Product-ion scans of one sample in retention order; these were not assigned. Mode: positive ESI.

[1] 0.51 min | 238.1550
Ion m/z,Intensity
83.0600,4.1
95.0613,33.2
96.0664,5.7
121.0745,3.7
122.0742,12.5
133.0417,5.4
135.0890,3.9
163.1241,4.4
165.1398,100.0
166.1416,7.8
192.1493,43.9
193.1347,4.7
194.1667,10.2
238.1544,23.1

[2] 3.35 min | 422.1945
Ion m/z,Intensity
86.0971,4.2
104.1068,19.6
124.9989,14.6
149.0132,4.0
184.0731,100.0
185.0776,8.9
239.1299,6.9
240.1348,3.8
359.0880,3.6
422.1928,17.3

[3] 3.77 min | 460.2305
Ion m/z,Intensity
104.1072,18.8
184.0733,100.0
185.0766,4.9
222.0884,9.4
226.0826,2.9
238.0840,3.2
256.0944,21.0
299.1129,10.3
312.1211,22.5
340.1534,4.0
354.1658,2.9
394.2001,4.5
426.2257,19.3
427.2292,3.8

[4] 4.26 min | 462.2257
Ion m/z,Intensity
86.0972,5.3
104.1077,24.4
105.1114,3.9
125.0003,11.3
143.0826,2.1
184.0732,100.0
185.0754,9.6
279.1585,2.6
444.2131,3.9
462.2234,16.4

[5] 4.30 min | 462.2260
Ion m/z,Intensity
86.0979,7.3
91.0561,2.1
104.1074,24.9
124.9996,9.8
184.0735,100.0
185.0742,3.8
444.2131,3.9
462.2264,16.0

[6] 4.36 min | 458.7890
Ion m/z,Intensity
104.1074,19.4
125.0011,8.6
133.0854,6.3
184.0734,100.0
279.1554,5.4
403.1515,9.3
444.2195,7.7

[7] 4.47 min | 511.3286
Ion m/z,Intensity
102.0683,5.3
104.1074,7.4
156.0779,7.8
184.0382,8.1
184.0741,100.0
256.0963,10.4
312.1205,7.3
379.1718,5.9
392.1865,15.9
468.2863,7.6
469.2853,6.1
476.2396,14.0

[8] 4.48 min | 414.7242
Ion m/z,Intensity
110.0726,19.0
120.0793,34.5
121.0847,7.3
132.1007,9.5
166.0601,16.0
181.1102,9.1
207.1235,15.5
209.1032,8.8
217.1315,7.5
235.1195,100.0
236.1242,29.6
306.1554,38.8
338.1598,13.2
384.1682,14.0

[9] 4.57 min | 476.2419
Ion m/z,Intensity
86.0980,7.0
104.1071,26.9
124.9987,7.4
184.0732,100.0
185.0740,8.0
476.2396,11.5

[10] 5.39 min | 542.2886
Ion m/z,Intensity
86.0940,3.1
104.1073,10.8
124.9983,4.5
184.0739,100.0
185.0678,4.6
359.2291,2.9
524.2789,3.1
542.2853,25.5

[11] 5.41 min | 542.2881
Ion m/z,Intensity
86.0985,2.5
104.1072,15.6
124.9999,5.2
129.0701,2.0
145.1012,2.0
173.0185,2.4
184.0735,100.0
185.0772,5.4
258.1113,3.9
359.2218,5.3
483.2138,2.3
524.2779,4.1
542.2874,24.0

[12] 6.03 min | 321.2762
Ion m/z,Intensity
127.0731,8.4
131.0874,4.5
139.0715,4.9
143.0866,3.6
145.1003,4.1
209.1522,100.0
210.1551,11.2
321.2782,15.7

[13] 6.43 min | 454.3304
Ion m/z,Intensity
86.0954,4.7
104.1087,22.5
124.9986,12.1
184.0741,100.0
185.0753,3.9
454.3289,50.0

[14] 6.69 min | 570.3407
Ion m/z,Intensity
86.0971,4.2
104.1075,15.0
125.0003,4.1
173.0206,4.4
184.0739,100.0
185.0760,8.4
222.0907,8.9
256.0947,19.0
299.1124,17.2
312.1197,17.4
368.1823,5.2
385.2757,12.6
386.2802,3.9
412.2070,11.9

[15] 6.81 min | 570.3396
Ion m/z,Intensity
104.1071,18.9
124.9994,3.5
184.0733,100.0
185.0763,4.9
258.1097,2.8
550.3287,5.0
568.3391,32.0
570.3478,2.3

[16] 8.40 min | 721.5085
Ion m/z,Intensity
721.5066,100.0

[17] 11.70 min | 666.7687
Ion m/z,Intensity
481.8185,9.0
666.7757,100.0

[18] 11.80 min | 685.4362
Ion m/z,Intensity
685.4357,100.0

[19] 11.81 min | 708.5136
Ion m/z,Intensity
135.0037,5.8
439.2063,12.3
495.2663,62.7
496.2742,21.0
551.3277,84.3
552.3313,43.1
553.3350,4.2
607.3901,100.0
608.3944,45.8
609.3938,12.7
663.4526,82.7
664.4584,38.9
665.4575,8.2
705.7949,4.2

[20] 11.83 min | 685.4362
Ion m/z,Intensity
685.4357,100.0

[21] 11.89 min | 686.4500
Ion m/z,Intensity
135.0022,5.1
394.2421,5.0
423.2660,4.5
670.7754,4.5
671.1130,6.7
686.4490,100.0

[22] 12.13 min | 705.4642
Ion m/z,Intensity
132.9895,7.5
394.2517,8.2
568.3637,7.6
690.1245,6.9
705.4624,100.0

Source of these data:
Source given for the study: food metagenome
Instrument: maXis
Sample: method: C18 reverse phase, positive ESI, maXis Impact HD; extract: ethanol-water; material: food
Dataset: GFOP - Food - Plate1-26;28
Accession: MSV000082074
